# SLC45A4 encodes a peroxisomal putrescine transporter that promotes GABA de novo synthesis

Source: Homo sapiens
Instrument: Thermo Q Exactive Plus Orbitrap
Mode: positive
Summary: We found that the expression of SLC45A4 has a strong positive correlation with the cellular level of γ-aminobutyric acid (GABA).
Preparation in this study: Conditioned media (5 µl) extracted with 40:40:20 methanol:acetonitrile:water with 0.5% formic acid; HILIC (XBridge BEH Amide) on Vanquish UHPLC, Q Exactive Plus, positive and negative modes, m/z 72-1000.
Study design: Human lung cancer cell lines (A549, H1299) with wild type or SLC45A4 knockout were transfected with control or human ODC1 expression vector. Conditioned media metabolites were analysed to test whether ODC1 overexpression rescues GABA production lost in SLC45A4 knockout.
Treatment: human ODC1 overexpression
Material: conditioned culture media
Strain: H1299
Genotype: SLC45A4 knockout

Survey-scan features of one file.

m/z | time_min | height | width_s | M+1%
293.196 | 1.99 | 6.0e4 | 20 | -
371.253 | 1.99 | 6.0e4 | 2 | -
186.222 | 1.99 | 5.9e4 | 2 | -
415.780 | 1.99 | 5.6e4 | 3 | -
181.134 | 1.99 | 5.3e4 | 18 | -
226.165 | 1.99 | 4.8e4 | 18 | -
178.073 | 1.99 | 4.8e4 | 6 | -
172.170 | 1.99 | 4.8e4 | 5 | -
270.155 | 1.99 | 2.3e5 | 5 | -
200.201 | 1.99 | 2.3e5 | 4 | -
358.208 | 1.99 | 2.0e5 | 5 | -
160.043 | 1.99 | 2.0e5 | 4 | -
158.191 | 1.99 | 1.8e5 | 4 | -
182.081 | 1.99 | 1.7e5 | 4 | -
460.312 | 1.99 | 1.7e5 | 4 | -
226.129 | 1.99 | 1.7e5 | 5 | -
402.234 | 1.99 | 1.6e5 | 4 | -
272.259 | 1.99 | 1.6e5 | 4 | -
703.575 | 1.99 | 1.5e5 | 4 | 43
349.122 | 1.99 | 1.4e5 | 4 | -
636.417 | 1.99 | 1.4e5 | 4 | -
296.171 | 1.99 | 1.2e5 | 5 | -
182.118 | 1.99 | 1.2e5 | 10 | -
785.506 | 1.99 | 1.2e5 | 4 | 78
446.260 | 1.99 | 1.2e5 | 4 | -
201.196 | 1.99 | 1.2e5 | 4 | -
321.131 | 1.99 | 1.1e5 | 4 | -
653.425 | 1.99 | 1.1e5 | 4 | 69
393.265 | 1.99 | 1.1e5 | 5 | -
399.749 | 1.99 | 1.1e5 | 4 | -
459.304 | 1.99 | 1.0e5 | 5 | -
328.212 | 1.99 | 1.0e5 | 4 | -
144.175 | 1.99 | 9.8e4 | 4 | -
327.202 | 1.99 | 9.4e4 | 5 | -
423.275 | 1.99 | 8.7e4 | 5 | -
308.185 | 1.99 | 8.5e4 | 4 | -
167.118 | 1.99 | 7.8e4 | 10 | -
176.071 | 1.99 | 7.8e4 | 3 | -
253.191 | 1.99 | 7.1e4 | 17 | -
252.207 | 1.99 | 7.1e4 | 2 | -
231.207 | 1.99 | 5.9e4 | 2 | -
200.968 | 1.99 | 5.8e4 | 5 | -
245.136 | 1.99 | 5.8e4 | 2 | -
138.066 | 1.99 | 5.6e4 | 159 | -
829.532 | 1.99 | 5.5e4 | 3 | 107
467.300 | 1.99 | 5.4e4 | 2 | -
210.113 | 1.99 | 4.6e4 | 2 | -
186.113 | 1.99 | 4.4e4 | 10 | -
395.239 | 2.00 | 1.5e5 | 4 | -
231.084 | 2.00 | 1.5e5 | 10 | -
150.055 | 2.00 | 1.5e5 | 4 | -
207.144 | 2.00 | 1.2e5 | 4 | -
84.056 | 2.00 | 1.2e5 | 4 | -
174.149 | 2.00 | 1.2e5 | 4 | -
275.110 | 2.00 | 1.2e5 | 8 | -
437.291 | 2.00 | 1.1e5 | 4 | -
227.176 | 2.00 | 9.0e4 | 4 | -
235.118 | 2.00 | 8.7e4 | 5 | -
253.128 | 2.00 | 7.6e4 | 5 | -
146.060 | 2.00 | 7.3e4 | 2 | -
182.191 | 2.00 | 7.1e4 | 5 | -
156.102 | 2.00 | 6.4e4 | 12 | -
445.289 | 2.00 | 6.4e4 | 3 | -
139.087 | 2.00 | 5.5e4 | 4 | -
177.112 | 2.00 | 5.5e4 | 13 | -
652.412 | 2.00 | 2.6e5 | 4 | -
335.106 | 2.00 | 2.1e5 | 4 | -
692.407 | 2.00 | 2.1e5 | 5 | 40
576.911 | 2.00 | 2.1e5 | 3 | -
209.103 | 2.00 | 2.0e5 | 4 | -
377.234 | 2.00 | 1.9e5 | 4 | 37
421.260 | 2.00 | 1.8e5 | 4 | -
548.365 | 2.00 | 1.6e5 | 5 | -
428.250 | 2.00 | 1.6e5 | 5 | -
225.030 | 2.00 | 1.6e5 | 6 | -
736.433 | 2.00 | 1.4e5 | 4 | -
696.438 | 2.00 | 1.3e5 | 4 | -
415.278 | 2.00 | 1.3e5 | 4 | -
157.170 | 2.00 | 1.3e5 | 5 | -
401.263 | 2.00 | 1.2e5 | 4 | -
443.273 | 2.00 | 1.2e5 | 5 | 59
305.158 | 2.00 | 1.2e5 | 4 | -
680.443 | 2.00 | 1.2e5 | 4 | -
133.086 | 2.00 | 1.2e5 | 230 | -
155.118 | 2.00 | 1.2e5 | 5 | -
719.968 | 2.00 | 1.1e5 | 4 | -
465.286 | 2.00 | 1.1e5 | 4 | -
168.102 | 2.00 | 1.0e5 | 11 | -
780.459 | 2.00 | 9.6e4 | 3 | -
740.465 | 2.00 | 9.2e4 | 3 | -
155.154 | 2.00 | 9.0e4 | 5 | -
503.330 | 2.00 | 8.3e4 | 4 | -
807.519 | 2.00 | 8.0e4 | 3 | -
724.469 | 2.00 | 7.1e4 | 3 | -
357.088 | 2.00 | 7.0e4 | 3 | -
490.286 | 2.00 | 6.4e4 | 5 | -
355.221 | 2.00 | 6.3e4 | 3 | -
282.207 | 2.00 | 6.2e4 | 4 | -
379.751 | 2.00 | 6.1e4 | 3 | -
319.137 | 2.00 | 6.1e4 | 3 | -
203.971 | 2.00 | 5.7e4 | 5 | -
518.320 | 2.00 | 5.0e4 | 2 | -
201.976 | 2.01 | 1.4e5 | 21 | -
357.236 | 2.01 | 1.3e5 | 4 | -
384.223 | 2.01 | 1.2e5 | 4 | -
240.181 | 2.01 | 1.1e5 | 8 | -
172.058 | 2.01 | 1.0e5 | 6 | -
368.255 | 2.01 | 9.9e4 | 4 | -
243.003 | 2.01 | 8.2e4 | 13 | -
340.197 | 2.01 | 7.6e4 | 6 | -
347.083 | 2.01 | 6.3e4 | 3 | -
156.113 | 2.01 | 5.8e4 | 3 | -
141.102 | 2.01 | 5.8e4 | 9 | -
112.113 | 2.02 | 1.0e5 | 9 | -
224.128 | 2.02 | 5.3e4 | 24 | -
226.144 | 2.02 | 4.7e4 | 16 | -
184.003 | 2.02 | 1.4e5 | 7 | -
138.055 | 2.02 | 6.4e4 | 6 | -
227.187 | 2.02 | 5.2e4 | 7 | -
482.406 | 2.02 | 5.0e4 | 15 | -
107.967 | 2.03 | 2.2e5 | 11 | -
163.100 | 2.03 | 7.0e4 | 8 | -
353.091 | 2.03 | 7.2e4 | 3 | -
244.191 | 2.04 | 1.2e5 | 7 | -
325.103 | 2.05 | 6.0e4 | 5 | -
226.180 | 2.06 | 1.8e5 | 15 | -
107.071 | 2.06 | 4.5e4 | 11 | -
129.139 | 2.07 | 9.6e4 | 10 | -
253.045 | 2.07 | 7.3e4 | 24 | -
177.039 | 2.07 | 6.0e4 | 11 | -
258.030 | 2.07 | 4.9e4 | 23 | -
176.140 | 2.09 | 2.1e5 | 27 | -
151.197 | 2.09 | 1.2e5 | 12 | -
219.110 | 2.09 | 9.3e4 | 22 | -
150.179 | 2.09 | 8.6e4 | 16 | -
206.028 | 2.10 | 4.5e4 | 52 | -
143.118 | 2.11 | 4.9e4 | 26 | -
611.934 | 2.14 | 7.2e4 | 8 | -
298.186 | 2.15 | 7.9e4 | 18 | -
183.010 | 2.16 | 4.7e4 | 12 | -
166.055 | 2.17 | 5.8e4 | 64 | -
154.005 | 2.17 | 4.5e4 | 19 | -
183.062 | 2.18 | 5.9e4 | 68 | -
156.102 | 2.18 | 4.7e4 | 2 | -
452.395 | 2.18 | 4.4e4 | 3 | -
127.123 | 2.18 | 6.6e4 | 127 | -
158.118 | 2.18 | 4.8e4 | 8 | -
158.013 | 2.20 | 5.6e4 | 65 | -
281.096 | 2.20 | 4.5e4 | 2 | -
222.149 | 2.20 | 4.4e4 | 8 | -
124.024 | 2.20 | 5.5e4 | 18 | -
115.123 | 2.21 | 1.2e5 | 17 | -
474.794 | 2.22 | 5.3e4 | 6 | -
600.923 | 2.23 | 5.0e4 | 7 | -
685.849 | 2.23 | 4.7e4 | 7 | -
200.034 | 2.23 | 1.5e5 | 63 | -
496.305 | 2.23 | 1.3e5 | 12 | 53
595.915 | 2.23 | 1.3e5 | 16 | -
139.018 | 2.23 | 4.9e4 | 63 | -
583.896 | 2.23 | 4.7e4 | 7 | -
403.102 | 2.23 | 4.4e4 | 4 | -
197.122 | 2.23 | 4.4e4 | 10 | -
540.331 | 2.24 | 2.3e5 | 12 | 59
518.318 | 2.24 | 2.1e5 | 12 | 49
672.409 | 2.24 | 2.0e5 | 13 | 68
199.039 | 2.24 | 1.3e5 | 69 | -
474.292 | 2.24 | 1.2e5 | 12 | -
694.924 | 2.24 | 9.5e4 | 15 | -
716.436 | 2.24 | 9.0e4 | 18 | -
184.057 | 2.24 | 6.4e4 | 23 | -
175.097 | 2.24 | 5.3e4 | 11 | -
241.148 | 2.24 | 4.4e4 | 3 | -
293.196 | 2.25 | 4.6e4 | 9 | -
111.067 | 2.25 | 4.5e4 | 7 | -
276.003 | 2.25 | 4.4e4 | 4 | -
133.983 | 2.25 | 1.0e5 | 59 | -
180.979 | 2.25 | 7.7e4 | 62 | -
651.399 | 2.25 | 5.9e4 | 12 | -
256.024 | 2.25 | 4.7e4 | 16 | -
430.266 | 2.27 | 5.5e4 | 16 | -
140.068 | 2.27 | 5.2e4 | 18 | -
694.423 | 2.29 | 1.7e5 | 10 | -
262.982 | 2.29 | 5.1e4 | 49 | -
342.239 | 2.29 | 4.8e4 | 15 | -
184.046 | 2.29 | 6.8e4 | 69 | -
167.093 | 2.30 | 1.8e5 | 7 | -
452.278 | 2.30 | 6.4e4 | 13 | -
738.449 | 2.30 | 6.1e4 | 20 | -
264.145 | 2.30 | 5.7e4 | 44 | -
120.056 | 2.30 | 5.0e4 | 28 | -
716.937 | 2.30 | 7.8e4 | 13 | -
242.053 | 2.30 | 5.6e4 | 62 | -
225.072 | 2.31 | 9.6e4 | 69 | -
248.170 | 2.31 | 6.9e4 | 79 | -
134.060 | 2.32 | 5.8e4 | 8 | -
267.172 | 2.32 | 4.5e4 | 56 | -
368.265 | 2.33 | 4.5e4 | 4 | -
695.425 | 2.34 | 5.5e4 | 10 | -
482.406 | 2.34 | 5.0e4 | 9 | -
302.197 | 2.35 | 4.5e4 | 6 | -
268.212 | 2.35 | 4.4e4 | 5 | -
620.885 | 2.37 | 1.3e5 | 32 | -
551.916 | 2.37 | 5.5e4 | 11 | -
369.224 | 2.37 | 5.5e4 | 7 | -
608.937 | 2.37 | 4.8e4 | 2 | -
205.994 | 2.38 | 5.1e4 | 61 | -
564.890 | 2.38 | 5.6e4 | 43 | -
184.003 | 2.38 | 4.6e4 | 19 | -
488.395 | 2.39 | 5.4e4 | 68 | -
345.931 | 2.39 | 4.4e4 | 10 | -
738.951 | 2.41 | 5.1e4 | 14 | -
74.061 | 2.42 | 4.9e4 | 62 | -
616.918 | 2.42 | 4.8e4 | 27 | -
612.960 | 2.43 | 5.2e4 | 2 | -
539.883 | 2.46 | 2.2e5 | 46 | -
512.896 | 2.46 | 1.3e5 | 26 | -
556.886 | 2.46 | 1.1e5 | 41 | -
828.678 | 2.46 | 7.3e4 | 10 | -
799.766 | 2.46 | 4.5e4 | 9 | -
533.885 | 2.46 | 1.9e5 | 9 | 25
567.942 | 2.46 | 1.8e5 | 31 | -
478.861 | 2.46 | 1.7e5 | 34 | -
577.872 | 2.46 | 1.3e5 | 34 | -
495.869 | 2.46 | 1.3e5 | 30 | -
586.964 | 2.46 | 1.2e5 | 35 | -
617.887 | 2.46 | 1.1e5 | 32 | -
596.916 | 2.46 | 9.6e4 | 9 | -
589.941 | 2.46 | 8.5e4 | 9 | -
600.923 | 2.46 | 7.8e4 | 31 | -
568.922 | 2.46 | 7.5e4 | 8 | -
930.710 | 2.46 | 7.3e4 | 9 | -
608.938 | 2.46 | 6.7e4 | 6 | -
523.863 | 2.46 | 4.8e4 | 10 | -
573.912 | 2.47 | 1.8e5 | 34 | -
668.823 | 2.47 | 1.3e5 | 46 | -
613.944 | 2.47 | 1.1e5 | 25 | -
583.896 | 2.47 | 6.0e4 | 46 | -
253.045 | 2.47 | 4.9e4 | 37 | -
213.160 | 2.47 | 4.4e4 | 13 | -
593.906 | 2.48 | 1.9e5 | 6 | 31
577.913 | 2.48 | 1.5e5 | 46 | -
284.126 | 2.48 | 9.0e4 | 15 | -
146.019 | 2.48 | 5.9e4 | 63 | -
504.338 | 2.48 | 4.8e4 | 2 | -
385.278 | 2.48 | 4.4e4 | 8 | -
111.067 | 2.48 | 4.4e4 | 7 | -
685.849 | 2.48 | 7.3e4 | 27 | -
167.082 | 2.49 | 7.5e4 | 12 | -
179.118 | 2.50 | 4.5e4 | 19 | -
203.934 | 2.51 | 4.7e4 | 25 | -
210.041 | 2.52 | 5.0e4 | 3 | -
150.055 | 2.53 | 1.6e5 | 9 | -
289.293 | 2.53 | 4.6e4 | 15 | -
185.022 | 2.54 | 8.6e4 | 72 | -
73.029 | 2.55 | 4.4e4 | 3 | -
101.108 | 2.58 | 5.5e4 | 9 | -
128.954 | 2.58 | 4.6e4 | 3 | -
150.179 | 2.60 | 4.8e4 | 20 | -
302.197 | 2.60 | 4.7e4 | 21 | -
266.175 | 2.60 | 4.4e4 | 5 | -
657.945 | 2.60 | 9.2e4 | 32 | -
129.139 | 2.61 | 4.8e4 | 27 | -
256.264 | 2.62 | 4.7e4 | 21 | -
595.915 | 2.63 | 1.2e5 | 12 | -
589.940 | 2.63 | 5.6e4 | 3 | -
612.942 | 2.63 | 2.4e5 | 52 | -
540.891 | 2.63 | 2.1e5 | 45 | -
256.014 | 2.63 | 1.6e5 | 62 | -
828.678 | 2.63 | 5.4e4 | 15 | -
209.139 | 2.63 | 4.4e4 | 14 | -
195.186 | 2.64 | 4.4e4 | 9 | -
342.239 | 2.65 | 5.4e4 | 16 | -
199.073 | 2.65 | 4.5e4 | 36 | -
162.907 | 2.66 | 9.7e4 | 56 | -
153.103 | 2.66 | 4.8e4 | 27 | -
139.087 | 2.66 | 4.6e4 | 4 | -
258.030 | 2.66 | 5.3e4 | 36 | -
523.863 | 2.68 | 4.5e4 | 16 | -
200.201 | 2.69 | 5.0e4 | 42 | -
179.118 | 2.69 | 4.7e4 | 3 | -
226.165 | 2.69 | 4.4e4 | 9 | -
173.129 | 2.70 | 5.1e4 | 40 | -
195.150 | 2.70 | 5.0e4 | 33 | -
73.029 | 2.70 | 4.5e4 | 17 | -
424.364 | 2.70 | 4.5e4 | 4 | -
240.152 | 2.71 | 5.3e4 | 71 | -
239.978 | 2.72 | 1.3e5 | 64 | -
238.165 | 2.72 | 4.9e4 | 45 | -
111.067 | 2.73 | 4.5e4 | 12 | -
241.148 | 2.73 | 4.5e4 | 5 | -
204.102 | 2.73 | 4.4e4 | 14 | -
166.073 | 2.75 | 5.4e4 | 6 | -
342.239 | 2.80 | 5.6e4 | 18 | -
226.165 | 2.80 | 4.4e4 | 3 | -
159.970 | 2.80 | 1.2e5 | 66 | -
606.872 | 2.83 | 5.0e4 | 5 | -
368.265 | 2.83 | 4.6e4 | 10 | -
201.997 | 2.83 | 8.8e4 | 41 | -
528.181 | 2.83 | 6.3e4 | 15 | -
223.059 | 2.83 | 5.4e4 | 65 | -
293.196 | 2.83 | 4.9e4 | 38 | -
295.159 | 2.83 | 4.8e4 | 34 | -
128.954 | 2.85 | 4.5e4 | 3 | -
545.207 | 2.86 | 4.8e4 | 9 | -
227.992 | 2.87 | 1.0e5 | 61 | -
116.107 | 2.88 | 5.4e4 | 56 | -
611.935 | 2.89 | 5.8e4 | 10 | -
400.255 | 2.89 | 5.3e4 | 30 | -
424.364 | 2.89 | 4.5e4 | 19 | -
268.212 | 2.89 | 4.4e4 | 40 | -
828.678 | 2.89 | 5.3e4 | 9 | -
523.863 | 2.89 | 5.1e4 | 5 | -
589.941 | 2.89 | 4.8e4 | 4 | -
930.710 | 2.89 | 4.6e4 | 6 | -
322.213 | 2.89 | 4.4e4 | 7 | -
616.918 | 2.90 | 5.1e4 | 9 | -
551.917 | 2.91 | 5.9e4 | 9 | -
357.284 | 2.91 | 4.5e4 | 7 | -
150.113 | 2.91 | 4.7e4 | 6 | -
240.028 | 2.92 | 2.5e5 | 61 | -
242.023 | 2.92 | 1.0e5 | 61 | -
183.010 | 2.92 | 6.2e4 | 53 | -
589.963 | 2.93 | 1.1e5 | 45 | -
216.028 | 2.93 | 1.0e5 | 65 | -
121.040 | 2.93 | 6.0e4 | 32 | -
229.987 | 2.93 | 4.9e4 | 30 | -
504.338 | 2.93 | 4.6e4 | 34 | -
595.915 | 2.95 | 1.4e5 | 7 | -
574.938 | 2.95 | 1.1e5 | 44 | -
199.999 | 2.95 | 6.4e4 | 66 | -
540.331 | 2.95 | 6.2e4 | 20 | -
241.973 | 2.95 | 5.3e4 | 60 | -
389.258 | 2.95 | 4.6e4 | 6 | -
250.058 | 2.95 | 5.1e4 | 6 | -
140.068 | 2.95 | 4.9e4 | 44 | -
385.279 | 2.95 | 4.4e4 | 15 | -
399.179 | 2.96 | 4.6e4 | 28 | -
176.997 | 2.96 | 2.0e5 | 67 | -
280.954 | 2.96 | 6.7e4 | 59 | -
276.003 | 2.96 | 5.1e4 | 43 | -
799.766 | 2.96 | 4.6e4 | 7 | -
213.160 | 2.96 | 4.5e4 | 10 | -
218.023 | 2.98 | 4.6e4 | 20 | -
304.285 | 3.01 | 4.6e4 | 2 | -
232.023 | 3.05 | 6.7e4 | 69 | -
279.074 | 3.05 | 5.2e4 | 71 | -
115.076 | 3.05 | 4.7e4 | 35 | -
242.100 | 3.05 | 4.6e4 | 4 | -
299.110 | 3.07 | 1.3e5 | 86 | -
201.074 | 3.08 | 9.7e4 | 12 | -
214.943 | 3.08 | 9.1e4 | 6 | -
197.961 | 3.08 | 5.7e4 | 4 | -
168.139 | 3.08 | 4.5e4 | 13 | -
385.279 | 3.08 | 4.4e4 | 2 | -
337.105 | 3.08 | 2.2e5 | 88 | -
365.136 | 3.08 | 2.1e5 | 60 | 21
610.932 | 3.08 | 1.5e5 | 5 | 33
82.946 | 3.08 | 6.2e4 | 12 | -
261.110 | 3.09 | 1.8e5 | 95 | -
369.224 | 3.09 | 5.1e4 | 18 | -
129.077 | 3.10 | 1.4e5 | 8 | -
209.988 | 3.10 | 8.1e4 | 28 | -
185.129 | 3.10 | 4.7e4 | 18 | -
187.058 | 3.10 | 4.5e4 | 6 | -
216.940 | 3.10 | 5.0e4 | 6 | -
304.285 | 3.10 | 4.7e4 | 33 | -
199.073 | 3.11 | 4.4e4 | 8 | -
198.062 | 3.12 | 6.7e4 | 4 | -
222.062 | 3.12 | 5.7e4 | 22 | -
168.961 | 3.12 | 5.7e4 | 28 | -
227.960 | 3.12 | 4.8e4 | 25 | -
209.129 | 3.12 | 4.4e4 | 14 | -
215.984 | 3.12 | 1.9e5 | 39 | -
716.026 | 3.12 | 8.0e4 | 7 | -
241.095 | 3.12 | 6.9e4 | 10 | -
179.057 | 3.12 | 5.5e4 | 22 | -
184.036 | 3.12 | 5.5e4 | 21 | -
153.091 | 3.12 | 5.5e4 | 10 | -
130.061 | 3.12 | 5.5e4 | 31 | -
228.196 | 3.12 | 5.0e4 | 28 | -
115.062 | 3.12 | 5.0e4 | 73 | -
233.100 | 3.12 | 4.7e4 | 3 | -
138.030 | 3.13 | 1.8e5 | 23 | -
344.207 | 3.13 | 5.6e4 | 8 | -
328.212 | 3.13 | 5.2e4 | 12 | -
232.066 | 3.13 | 5.2e4 | 10 | -
167.118 | 3.13 | 5.1e4 | 61 | -
276.196 | 3.13 | 4.9e4 | 2 | -
219.976 | 3.13 | 4.7e4 | 20 | -
158.981 | 3.13 | 4.5e4 | 12 | -
174.957 | 3.13 | 1.2e5 | 34 | -
217.980 | 3.13 | 1.1e5 | 35 | -
528.181 | 3.13 | 6.9e4 | 9 | -
219.110 | 3.13 | 4.6e4 | 5 | -
198.011 | 3.14 | 1.9e5 | 30 | -
194.010 | 3.14 | 4.9e4 | 27 | -
205.083 | 3.14 | 4.4e4 | 2 | -
211.118 | 3.18 | 4.5e4 | 6 | -
253.128 | 3.19 | 5.3e4 | 26 | -
120.056 | 3.21 | 5.3e4 | 88 | -
